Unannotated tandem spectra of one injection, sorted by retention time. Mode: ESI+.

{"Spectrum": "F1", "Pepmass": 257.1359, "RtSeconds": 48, "peak_list": [[55.0626, 322], [196.9140, 999], [197.9205, 644]]}

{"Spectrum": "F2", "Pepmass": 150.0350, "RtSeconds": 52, "peak_list": [[58.0685, 500], [65.0359, 500], [93.0304, 500], [94.0443, 500], [106.0280, 500], [122.0320, 999]]}

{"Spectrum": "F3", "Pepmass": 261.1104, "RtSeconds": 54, "peak_list": [[71.0993, 37], [98.9754, 37], [114.0628, 37], [160.0050, 37], [161.1042, 37], [162.0993, 37], [163.0613, 37], [171.1352, 37], [187.1485, 37], [200.9672, 37], [200.9732, 74], [201.0193, 37], [201.0373, 37], [261.1110, 999]]}

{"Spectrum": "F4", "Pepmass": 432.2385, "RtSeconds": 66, "peak_list": [[119.0847, 109], [415.1926, 223], [415.1983, 386], [415.2041, 500], [415.2127, 999], [415.2185, 668], [415.2386, 277], [415.2473, 223], [432.2375, 608], [432.2434, 445]]}

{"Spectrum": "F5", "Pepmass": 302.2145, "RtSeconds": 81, "peak_list": [[165.1612, 392], [189.1645, 392], [207.1698, 392], [285.1900, 999], [285.2162, 196], [285.2281, 392], [285.2831, 196]]}

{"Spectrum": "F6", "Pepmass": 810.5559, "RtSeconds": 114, "peak_list": [[133.0815, 34], [177.1124, 34], [397.2422, 34], [582.7640, 34], [600.6697, 34], [619.3807, 34], [624.8748, 34], [642.8058, 34], [687.3106, 34], [694.7947, 34], [717.3841, 34], [718.0730, 34], [810.5507, 999], [810.5587, 675]]}

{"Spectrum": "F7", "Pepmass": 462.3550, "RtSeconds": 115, "peak_list": [[223.1690, 131], [341.0160, 398], [341.0212, 202], [341.0421, 131], [429.0800, 268], [429.0975, 268], [445.1042, 535], [445.1101, 666], [445.1161, 999], [445.1251, 803], [462.3574, 268]]}

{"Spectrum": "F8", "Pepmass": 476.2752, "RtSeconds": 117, "peak_list": [[335.2536, 76], [335.2588, 99], [335.2640, 57], [369.1115, 38], [458.2622, 76], [459.1761, 38], [459.2791, 76], [476.2687, 999], [476.2779, 839]]}

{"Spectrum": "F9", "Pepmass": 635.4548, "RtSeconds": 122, "peak_list": [[89.0629, 40], [575.2506, 40], [575.3658, 40], [591.2158, 40], [591.8481, 40], [591.9374, 40], [604.3113, 40], [613.3475, 40], [617.7925, 40], [618.4213, 81], [635.4514, 999], [635.4620, 870]]}

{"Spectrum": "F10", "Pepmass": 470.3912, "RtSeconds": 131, "peak_list": [[264.2419, 69], [310.2310, 69], [368.3573, 142], [398.3669, 69], [416.3512, 69], [416.3685, 177], [434.3614, 212], [434.3673, 177], [434.3732, 246], [452.3833, 69], [453.3545, 69], [470.3883, 642], [470.3945, 999]]}

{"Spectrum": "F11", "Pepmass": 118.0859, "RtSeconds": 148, "peak_list": [[58.0709, 82], [59.0755, 127], [86.0936, 82], [86.0976, 251], [86.1002, 169], [100.1134, 82], [101.1196, 169], [118.0864, 999], [118.0894, 830]]}

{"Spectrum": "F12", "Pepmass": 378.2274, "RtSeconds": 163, "peak_list": [[84.0865, 61], [277.1542, 61], [280.1235, 61], [281.0891, 61], [295.1733, 61], [319.1864, 686], [319.1940, 999], [319.1990, 754], [319.2066, 502], [378.2253, 686], [378.2308, 754]]}

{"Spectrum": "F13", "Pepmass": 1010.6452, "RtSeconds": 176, "peak_list": [[153.0363, 33], [518.3211, 66], [994.6641, 66], [1008.9205, 69], [1010.6446, 999], [1010.6536, 689]]}

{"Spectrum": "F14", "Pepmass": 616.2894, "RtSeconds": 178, "peak_list": [[104.1051, 61], [104.1123, 61], [518.3215, 61], [518.3279, 190], [529.4036, 123], [534.2977, 123], [616.2898, 999]]}

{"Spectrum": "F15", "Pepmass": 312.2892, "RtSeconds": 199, "peak_list": [[245.2170, 167], [245.2259, 167], [263.2318, 220], [263.2387, 328], [295.2336, 107], [295.2554, 167], [295.2651, 220], [312.2896, 999]]}

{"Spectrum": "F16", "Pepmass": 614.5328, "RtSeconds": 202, "peak_list": [[317.2628, 695], [579.5003, 500], [597.5012, 803], [597.5081, 999], [597.5150, 803], [614.5264, 902], [614.5369, 695]]}

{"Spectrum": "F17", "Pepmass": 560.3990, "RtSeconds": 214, "peak_list": [[59.0610, 277], [59.0697, 178], [177.1274, 89], [362.2270, 89], [414.8904, 89], [459.1817, 89], [461.8499, 89], [500.2623, 89], [516.7755, 89], [516.8333, 89], [519.1099, 89], [519.3868, 89], [525.4580, 89], [560.4031, 999]]}

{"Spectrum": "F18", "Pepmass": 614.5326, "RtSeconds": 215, "peak_list": [[281.2448, 497], [317.2550, 315], [317.2626, 773], [317.2676, 906], [317.2726, 999], [317.2777, 591], [579.4899, 364], [597.4871, 497], [597.4940, 497], [597.5044, 591], [597.5113, 635], [597.5182, 364], [614.5261, 591], [614.5331, 497]]}

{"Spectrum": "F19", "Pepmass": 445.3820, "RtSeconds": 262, "peak_list": [[59.0644, 534], [59.0742, 150], [341.0077, 150], [341.0364, 150], [429.0969, 233], [445.3778, 999], [445.3838, 766]]}

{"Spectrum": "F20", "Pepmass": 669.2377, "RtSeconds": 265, "peak_list": [[59.0587, 487], [59.0631, 999], [570.1163, 244], [594.4581, 244], [606.4857, 244], [607.1330, 244], [608.4915, 244], [609.1016, 244]]}

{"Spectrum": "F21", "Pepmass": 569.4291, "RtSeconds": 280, "peak_list": [[477.3636, 72], [534.4481, 72], [552.4643, 72], [569.4264, 999], [569.4365, 812]]}

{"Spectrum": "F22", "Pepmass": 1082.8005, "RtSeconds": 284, "peak_list": [[167.1717, 42], [178.1084, 42], [971.7361, 42], [978.9771, 42], [983.2964, 42], [1082.7920, 837], [1082.8153, 999]]}

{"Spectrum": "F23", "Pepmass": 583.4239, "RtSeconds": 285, "peak_list": [[59.0698, 39], [314.1925, 39], [333.2512, 39], [443.1266, 39], [450.3084, 39], [450.4373, 39], [452.8695, 39], [454.8381, 39], [583.4252, 999], [583.4321, 721]]}

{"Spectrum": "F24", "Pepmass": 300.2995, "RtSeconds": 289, "peak_list": [[89.0588, 103], [133.0830, 103], [177.1104, 160], [214.9569, 103], [214.9921, 103], [265.1609, 103], [283.1628, 371], [283.1700, 999], [283.1747, 685], [283.1842, 577], [283.2341, 103], [283.2817, 51], [284.0194, 51]]}

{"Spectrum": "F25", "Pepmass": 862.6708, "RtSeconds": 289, "peak_list": [[97.1091, 42], [150.1566, 42], [237.1773, 42], [588.9502, 42], [736.4875, 42], [738.9666, 42], [758.7817, 42], [772.0014, 42], [780.8200, 42], [800.8051, 42], [800.8651, 42], [862.6655, 999], [862.6738, 609], [862.6821, 604]]}

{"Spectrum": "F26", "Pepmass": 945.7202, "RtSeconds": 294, "peak_list": [[792.9552, 57], [817.0106, 57], [821.7466, 57], [823.9352, 57], [826.4434, 57], [831.3125, 57], [839.7337, 57], [841.7617, 57], [850.0707, 57], [853.7162, 57], [879.7629, 57], [942.8097, 119], [945.7099, 999], [945.7230, 704]]}

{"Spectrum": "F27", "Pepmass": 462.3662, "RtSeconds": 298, "peak_list": [[341.0130, 152], [429.0737, 201], [429.0883, 250], [429.0971, 299], [445.0978, 152], [445.1127, 999], [445.1186, 700], [445.1276, 749], [445.1365, 348], [453.8564, 152], [462.3600, 98], [462.3691, 152]]}

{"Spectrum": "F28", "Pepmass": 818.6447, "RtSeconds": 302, "peak_list": [[353.2137, 27], [625.4507, 27], [632.7509, 27], [729.5490, 27], [729.6100, 27], [736.3730, 27], [755.8040, 27], [756.5771, 27], [756.8181, 27], [757.5568, 27], [787.3762, 56], [818.6362, 999], [818.6442, 613], [818.6564, 448]]}

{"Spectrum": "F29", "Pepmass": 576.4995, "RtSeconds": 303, "peak_list": [[151.1536, 84], [279.2272, 558], [279.2343, 344], [279.2390, 386], [279.2437, 172], [523.4512, 84], [541.4568, 84], [559.4462, 84], [559.4628, 256], [559.4695, 386], [559.4863, 344], [576.5041, 999]]}

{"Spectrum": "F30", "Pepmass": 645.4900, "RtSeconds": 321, "peak_list": [[282.1989, 48], [437.0364, 48], [645.4883, 999]]}

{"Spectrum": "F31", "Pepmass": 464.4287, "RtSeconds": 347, "peak_list": [[343.0201, 168], [447.1065, 277], [447.1125, 331], [447.1215, 386], [447.3874, 277], [447.4023, 999], [447.4083, 831], [464.4255, 722]]}

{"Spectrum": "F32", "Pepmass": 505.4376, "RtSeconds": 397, "peak_list": [[59.0664, 223], [165.0883, 386], [429.3751, 223], [447.3630, 168], [447.3720, 277], [447.3809, 331], [447.3899, 500], [496.8738, 168], [505.4359, 554], [505.4422, 999]]}

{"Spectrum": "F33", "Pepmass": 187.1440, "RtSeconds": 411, "peak_list": [[60.0849, 322], [60.0893, 322], [88.0205, 999], [99.9688, 322], [104.9902, 644], [104.9974, 322], [105.0249, 322], [123.0360, 322], [127.0903, 322], [127.9518, 322], [127.9582, 644], [145.1027, 644], [169.9616, 644]]}

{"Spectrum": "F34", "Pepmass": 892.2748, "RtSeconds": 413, "peak_list": [[875.4902, 92], [892.2670, 999], [892.2797, 683], [892.2881, 902]]}

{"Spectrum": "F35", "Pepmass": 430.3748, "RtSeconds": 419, "peak_list": [[60.0741, 39], [121.0927, 39], [165.0901, 121], [229.1562, 39], [304.2250, 39], [430.3710, 760], [430.3798, 999]]}

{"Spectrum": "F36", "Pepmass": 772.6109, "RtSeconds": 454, "peak_list": [[184.0668, 64], [723.5374, 128], [754.5245, 128], [772.6005, 999], [772.6163, 916]]}

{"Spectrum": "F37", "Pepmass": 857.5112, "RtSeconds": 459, "peak_list": [[799.5629, 76], [830.5728, 156], [830.5891, 118], [854.8533, 76], [857.5034, 915], [857.5117, 923], [857.5200, 999]]}

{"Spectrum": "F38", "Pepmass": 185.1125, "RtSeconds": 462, "peak_list": [[58.0696, 47], [60.0632, 47], [84.0786, 93], [112.0814, 47], [123.9500, 47], [157.1053, 93], [185.1113, 668], [185.1151, 999]]}

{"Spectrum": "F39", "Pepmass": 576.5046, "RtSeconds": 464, "peak_list": [[88.1108, 37], [277.2053, 37], [279.1612, 37], [358.9400, 37], [367.3321, 37], [421.4252, 37], [447.7991, 37], [448.7803, 37], [463.6790, 37], [473.1185, 37], [477.5049, 37], [496.4105, 37], [576.5005, 614], [576.5073, 999]]}

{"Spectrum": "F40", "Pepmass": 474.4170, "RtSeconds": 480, "peak_list": [[59.0621, 145], [59.0675, 93], [151.0756, 93], [416.3504, 191], [416.3562, 383], [416.3648, 523], [416.3792, 191], [474.4104, 999], [474.4196, 952]]}

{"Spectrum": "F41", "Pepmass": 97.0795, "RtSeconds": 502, "peak_list": [[55.0543, 36], [55.9152, 36], [56.0484, 71], [56.0515, 71], [56.0558, 111], [56.0600, 36], [56.0621, 36], [56.0833, 36], [97.0759, 706], [97.0773, 999], [97.0787, 482], [97.0801, 485], [97.0815, 150], [97.0829, 260]]}

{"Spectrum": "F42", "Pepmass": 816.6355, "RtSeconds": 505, "peak_list": [[758.5358, 398], [758.5436, 597], [758.5514, 650], [758.5591, 849], [758.5786, 398], [816.6389, 999], [816.6470, 985]]}

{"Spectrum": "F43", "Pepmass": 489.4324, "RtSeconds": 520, "peak_list": [[59.0624, 103], [59.0689, 66], [430.3662, 66], [431.3751, 475], [431.3839, 747], [431.3927, 305], [489.4262, 620], [489.4325, 651], [489.4388, 999]]}

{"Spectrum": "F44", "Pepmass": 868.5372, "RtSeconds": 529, "peak_list": [[810.5428, 164], [810.5589, 261], [810.5710, 311], [810.5830, 367], [810.5911, 316], [868.5354, 999], [868.5479, 542]]}

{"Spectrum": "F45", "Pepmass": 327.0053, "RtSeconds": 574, "peak_list": [[98.9829, 426], [174.9887, 496], [174.9943, 712], [250.9924, 286], [250.9968, 643], [251.0035, 496], [327.0031, 999]]}

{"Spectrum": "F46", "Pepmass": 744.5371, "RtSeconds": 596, "peak_list": [[59.0645, 68], [97.0927, 68], [603.5079, 212], [603.5287, 281], [744.5449, 999]]}

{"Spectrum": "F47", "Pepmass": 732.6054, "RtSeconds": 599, "peak_list": [[184.0748, 48], [683.2184, 48], [694.5287, 48], [702.1979, 48], [730.2876, 48], [732.5994, 999], [732.6071, 610], [732.6147, 403]]}

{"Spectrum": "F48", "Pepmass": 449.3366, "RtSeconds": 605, "peak_list": [[58.8878, 33], [59.0614, 574], [59.0657, 201], [59.0733, 168], [391.2505, 66], [447.7018, 69], [449.3355, 999]]}

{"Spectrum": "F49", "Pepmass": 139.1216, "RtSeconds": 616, "peak_list": [[68.9961, 51], [69.0325, 51], [83.0611, 51], [93.0580, 51], [95.0530, 51], [97.0414, 51], [97.0734, 103], [97.0776, 103], [97.0818, 103], [97.9902, 103], [110.0848, 51], [121.0309, 51], [139.1176, 366], [139.1226, 999]]}

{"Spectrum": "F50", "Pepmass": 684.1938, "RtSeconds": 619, "peak_list": [[171.1356, 81], [667.4716, 495], [684.1910, 999]]}

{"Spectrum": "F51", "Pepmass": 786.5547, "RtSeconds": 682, "peak_list": [[184.0730, 999], [784.1510, 273]]}

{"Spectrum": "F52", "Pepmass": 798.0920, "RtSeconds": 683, "peak_list": [[786.5869, 505], [786.6106, 505], [787.5977, 534], [787.6056, 523], [787.6174, 619], [787.6254, 419], [798.0845, 999], [798.0964, 824]]}

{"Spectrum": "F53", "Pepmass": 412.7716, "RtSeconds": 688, "peak_list": [[319.1784, 168], [319.1835, 223], [319.1910, 608], [319.2011, 445], [320.1940, 109], [412.7689, 885], [412.7747, 999]]}

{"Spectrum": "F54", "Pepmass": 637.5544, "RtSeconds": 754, "peak_list": [[340.2941, 215], [602.4966, 354], [602.5070, 423], [602.5244, 569], [620.5388, 285], [637.5549, 951], [637.5621, 999]]}

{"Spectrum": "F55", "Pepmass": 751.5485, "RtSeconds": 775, "peak_list": [[469.8359, 61], [534.3168, 61], [605.0154, 61], [606.9979, 61], [627.8511, 61], [689.1849, 61], [689.8119, 61], [690.1608, 61], [698.7840, 61], [699.7106, 61], [707.2504, 61], [708.4796, 61], [751.5434, 993], [751.5550, 999]]}

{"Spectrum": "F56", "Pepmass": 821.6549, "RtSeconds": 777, "peak_list": [[762.5918, 209], [763.5480, 168], [763.5676, 381], [763.5793, 679], [763.5910, 807], [763.6066, 598], [763.6222, 340], [821.6489, 954], [821.6610, 999]]}

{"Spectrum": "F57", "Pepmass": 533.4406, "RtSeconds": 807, "peak_list": [[329.2069, 160], [329.2197, 211], [330.2100, 211], [516.3937, 263], [516.4033, 788], [516.4098, 999], [516.4194, 788], [516.4290, 525], [533.4331, 633], [533.4429, 839]]}

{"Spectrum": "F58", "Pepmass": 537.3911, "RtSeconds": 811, "peak_list": [[281.0485, 169], [282.0585, 211], [504.1093, 169], [520.1406, 169], [537.3984, 999]]}

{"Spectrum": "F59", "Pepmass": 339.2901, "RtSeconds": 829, "peak_list": [[59.0621, 131], [339.2875, 999]]}

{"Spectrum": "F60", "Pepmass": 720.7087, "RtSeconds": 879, "peak_list": [[59.0589, 70], [720.7063, 999]]}

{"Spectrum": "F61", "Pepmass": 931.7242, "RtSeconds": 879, "peak_list": [[837.6842, 117], [931.7153, 603], [931.7239, 596], [931.7369, 999]]}

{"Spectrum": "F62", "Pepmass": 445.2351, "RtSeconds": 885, "peak_list": [[59.0589, 87], [59.0654, 179], [428.3805, 135], [429.0856, 135], [429.1060, 135], [445.2351, 999]]}

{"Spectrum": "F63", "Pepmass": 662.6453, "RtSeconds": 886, "peak_list": [[644.6017, 118], [644.6088, 237], [644.6160, 473], [644.6340, 629], [644.6447, 329], [644.6519, 300], [644.6699, 147], [662.6370, 999], [662.6479, 488], [662.6552, 733]]}

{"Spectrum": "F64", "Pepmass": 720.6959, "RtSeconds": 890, "peak_list": [[59.0622, 139], [59.0698, 69], [298.2129, 69], [337.2589, 69], [339.2858, 139], [341.3058, 69], [393.3742, 69], [423.3862, 69], [577.7646, 69], [720.6957, 999]]}

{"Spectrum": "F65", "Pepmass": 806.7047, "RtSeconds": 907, "peak_list": [[59.0601, 78], [59.0644, 50], [804.2268, 50], [806.6968, 921], [806.7049, 999]]}

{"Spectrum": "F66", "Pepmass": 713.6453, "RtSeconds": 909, "peak_list": [[440.3771, 128], [468.4167, 83], [496.4491, 83], [653.8570, 83], [713.6458, 999], [713.6534, 987]]}

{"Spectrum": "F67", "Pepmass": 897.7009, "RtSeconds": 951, "peak_list": [[879.7159, 196], [897.6882, 999], [897.6967, 803], [897.7051, 803], [897.7136, 999]]}

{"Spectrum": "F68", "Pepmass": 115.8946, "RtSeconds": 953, "peak_list": [[72.0835, 46], [74.0983, 999]]}

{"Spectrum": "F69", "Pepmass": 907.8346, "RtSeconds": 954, "peak_list": [[907.7161, 451], [907.7374, 402], [907.7587, 606], [907.7715, 451], [907.7842, 562], [907.7928, 514], [907.8055, 514], [907.8268, 926], [907.8353, 766], [907.8524, 999], [907.8651, 456], [907.8737, 650], [907.8821, 306], [907.8907, 213]]}

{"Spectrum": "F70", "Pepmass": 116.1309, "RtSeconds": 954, "peak_list": [[72.0845, 47], [74.0993, 999]]}

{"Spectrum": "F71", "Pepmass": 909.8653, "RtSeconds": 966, "peak_list": [[909.6334, 223], [909.6420, 187], [909.6547, 187], [909.6633, 260], [909.6760, 187], [909.7783, 187], [909.8252, 304], [909.8337, 304], [909.8422, 999], [909.8550, 622], [909.8763, 461], [909.8849, 501], [909.8934, 644], [909.9062, 263]]}

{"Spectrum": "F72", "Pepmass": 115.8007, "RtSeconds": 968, "peak_list": [[72.0823, 42], [74.0982, 999]]}

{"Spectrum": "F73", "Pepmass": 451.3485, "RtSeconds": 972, "peak_list": [[59.0623, 336], [59.0699, 187], [383.2008, 93], [451.3495, 999]]}

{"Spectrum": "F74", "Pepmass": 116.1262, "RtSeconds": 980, "peak_list": [[72.0810, 47], [74.0982, 999]]}

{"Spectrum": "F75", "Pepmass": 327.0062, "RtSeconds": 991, "peak_list": [[98.9837, 202], [174.9899, 463], [244.9468, 131], [250.9917, 398], [250.9962, 535], [251.0029, 398], [327.0050, 999], [327.0101, 803]]}

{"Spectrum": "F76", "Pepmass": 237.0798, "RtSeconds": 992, "peak_list": [[177.0280, 416], [179.0244, 708], [195.0392, 708], [237.0820, 999]]}

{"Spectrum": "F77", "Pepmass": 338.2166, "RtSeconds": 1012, "peak_list": [[59.0633, 818], [60.0720, 88], [60.0841, 137], [255.1819, 88], [321.3201, 88], [338.2141, 999]]}

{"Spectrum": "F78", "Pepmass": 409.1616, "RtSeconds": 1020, "peak_list": [[244.9541, 162], [351.1722, 333], [351.1828, 252], [409.1577, 999]]}

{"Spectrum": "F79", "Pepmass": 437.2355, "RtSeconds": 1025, "peak_list": [[181.0186, 230], [181.0224, 230], [377.1268, 172], [377.1899, 298], [379.2040, 172], [437.2340, 999]]}

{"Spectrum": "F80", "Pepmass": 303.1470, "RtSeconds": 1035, "peak_list": [[105.0253, 51], [118.9799, 51], [169.0019, 51], [184.9020, 51], [303.1472, 999]]}

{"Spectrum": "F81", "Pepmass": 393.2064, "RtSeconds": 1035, "peak_list": [[149.0268, 75], [150.0271, 75], [151.0239, 75], [167.0350, 75], [263.1566, 75], [393.2007, 500], [393.2063, 766], [393.2119, 999]]}

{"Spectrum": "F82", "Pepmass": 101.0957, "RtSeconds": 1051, "peak_list": [[55.0165, 192], [55.0543, 192], [55.0626, 384], [59.0481, 384], [59.0612, 576], [83.0866, 384], [101.0939, 999], [101.0982, 999]]}

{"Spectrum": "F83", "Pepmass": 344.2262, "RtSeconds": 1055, "peak_list": [[151.1125, 103], [177.1033, 103], [285.9663, 103], [327.0086, 206], [327.0674, 319], [327.0751, 525], [327.0827, 319], [327.1901, 422], [327.1952, 628], [327.2029, 679], [327.2080, 844], [344.2253, 999], [344.2305, 947]]}

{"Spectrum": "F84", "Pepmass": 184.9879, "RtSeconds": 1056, "peak_list": [[84.0811, 671], [142.9665, 328], [166.9654, 328], [170.1019, 328], [184.9845, 999], [184.9902, 835]]}

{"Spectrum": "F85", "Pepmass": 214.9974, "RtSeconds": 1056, "peak_list": [[59.0578, 103], [59.0643, 211], [131.0827, 103], [156.9389, 103], [156.9495, 211], [156.9601, 103], [157.0292, 103], [214.9965, 633], [215.0006, 999]]}

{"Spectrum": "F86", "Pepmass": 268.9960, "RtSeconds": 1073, "peak_list": [[104.9903, 180], [104.9932, 208], [104.9961, 234], [105.0294, 208], [186.9863, 208], [186.9959, 701], [268.9984, 999]]}

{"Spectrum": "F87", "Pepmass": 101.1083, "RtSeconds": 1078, "peak_list": [[55.0543, 54], [56.0568, 54], [57.0385, 54], [58.0729, 54], [59.0503, 109], [59.0612, 277], [59.0709, 168], [72.0822, 54], [83.0686, 54], [83.0840, 54], [86.1026, 54], [101.1081, 999]]}

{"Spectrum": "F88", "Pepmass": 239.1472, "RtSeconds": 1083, "peak_list": [[89.0645, 114], [133.0818, 234], [133.0851, 234], [197.0987, 177], [197.1364, 114], [211.1462, 57], [221.0843, 114], [222.1360, 57], [222.1528, 57], [239.1488, 999]]}

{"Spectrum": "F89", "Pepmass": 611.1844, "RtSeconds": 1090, "peak_list": [[220.9684, 49], [222.0788, 49], [222.0956, 98], [276.9444, 49], [300.0745, 49], [354.9548, 49], [355.0533, 49], [355.0800, 49], [356.0471, 49], [356.0924, 98], [380.8589, 49], [380.8810, 49], [611.1756, 602], [611.1861, 999]]}

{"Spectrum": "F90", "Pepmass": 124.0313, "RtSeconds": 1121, "peak_list": [[54.0377, 98], [82.9937, 294], [82.9975, 999], [83.0014, 999], [83.0040, 705], [83.0606, 392], [111.0023, 294], [124.0285, 999]]}

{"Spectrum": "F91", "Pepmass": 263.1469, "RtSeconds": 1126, "peak_list": [[180.9806, 500], [200.9796, 500], [202.9735, 750], [245.0469, 500], [245.2217, 500], [263.1450, 999]]}

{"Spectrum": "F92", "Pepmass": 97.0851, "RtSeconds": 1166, "peak_list": [[54.0450, 999], [56.0503, 999], [78.9886, 999], [80.9788, 999]]}

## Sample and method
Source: Homo sapiens
Study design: Plasma lipidomics of women with cervical intraepithelial neoplasia grades 1 and 2/3, cervical cancer, and healthy controls. The study asks how plasma lipids change along progression from normal to precancer to cancer.
Preparation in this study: Plasma lipid extraction; UPLC (ACQUITY H-Class) coupled to TripleTOF 5600 mass spectrometer.
This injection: clinical group: cervical intraepithelial neoplasia grade 1; material: plasma
Title: Comparable plasma lipid changes in patients with high-grade cervical intraepithelial neoplasia and patients with cervical cancer
Keywords: Cervical cancer, Lipid metabolism
Repository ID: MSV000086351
